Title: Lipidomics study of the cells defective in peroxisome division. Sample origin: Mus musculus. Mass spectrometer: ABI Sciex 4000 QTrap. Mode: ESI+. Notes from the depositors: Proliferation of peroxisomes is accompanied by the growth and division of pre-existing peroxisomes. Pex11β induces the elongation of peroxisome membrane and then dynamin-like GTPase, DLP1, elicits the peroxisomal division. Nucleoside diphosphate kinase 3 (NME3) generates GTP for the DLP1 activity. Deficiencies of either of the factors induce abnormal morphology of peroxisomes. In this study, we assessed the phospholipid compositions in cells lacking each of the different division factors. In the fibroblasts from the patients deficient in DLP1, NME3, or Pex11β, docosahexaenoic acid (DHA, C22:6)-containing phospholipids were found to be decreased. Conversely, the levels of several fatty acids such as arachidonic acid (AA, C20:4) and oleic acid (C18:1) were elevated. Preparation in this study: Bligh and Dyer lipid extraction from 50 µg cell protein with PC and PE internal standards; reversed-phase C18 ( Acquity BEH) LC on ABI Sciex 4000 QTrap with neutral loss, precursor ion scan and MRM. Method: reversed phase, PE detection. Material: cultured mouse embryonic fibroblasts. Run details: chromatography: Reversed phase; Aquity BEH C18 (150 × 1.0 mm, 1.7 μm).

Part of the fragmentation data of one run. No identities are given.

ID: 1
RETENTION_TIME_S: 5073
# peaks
| 453.60 | 10000 |

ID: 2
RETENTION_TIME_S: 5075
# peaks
| 1091.60 | 10000 |

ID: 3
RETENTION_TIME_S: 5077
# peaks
| 434.70 | 10000 |
| 435.15 | 5000 |
| 435.40 | 5000 |
| 542.80 | 5000 |
| 1073.60 | 10000 |

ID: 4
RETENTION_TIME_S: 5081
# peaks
| 454.20 | 10000 |
| 468.50 | 10000 |
| 472.30 | 10000 |
| 499.90 | 10000 |
| 602.10 | 10000 |

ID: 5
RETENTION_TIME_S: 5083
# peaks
| 438.60 | 10000 |
| 527.80 | 10000 |
| 632.70 | 10000 |

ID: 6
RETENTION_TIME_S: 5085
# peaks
| 434.20 | 10000 |
| 434.50 | 10000 |
| 434.80 | 10000 |
| 435.30 | 10000 |
| 452.30 | 10000 |
| 453.50 | 10000 |

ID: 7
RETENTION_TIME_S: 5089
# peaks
| 409.20 | 10000 |
| 451.30 | 10000 |
| 453.70 | 10000 |

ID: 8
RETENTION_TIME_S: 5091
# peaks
| 596.10 | 5000 |
| 612.00 | 5000 |
| 694.70 | 5000 |
| 799.30 | 10000 |
| 980.20 | 5000 |

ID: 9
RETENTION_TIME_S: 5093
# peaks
| 407.10 | 5000 |
| 434.30 | 5000 |
| 434.60 | 5000 |
| 435.00 | 10000 |
| 690.10 | 10000 |
| 695.70 | 5000 |

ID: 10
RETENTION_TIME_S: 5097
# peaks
| 452.20 | 10000 |
| 453.60 | 10000 |
| 453.85 | 10000 |
| 514.30 | 10000 |
| 525.80 | 10000 |
| 575.20 | 10000 |
| 876.80 | 10000 |
| 1012.00 | 10000 |

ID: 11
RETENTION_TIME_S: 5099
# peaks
| 409.20 | 10000 |
| 410.90 | 10000 |
| 457.40 | 10000 |
| 706.10 | 10000 |
| 734.90 | 10000 |

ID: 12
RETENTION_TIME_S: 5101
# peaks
| 434.20 | 10000 |
| 526.00 | 10000 |
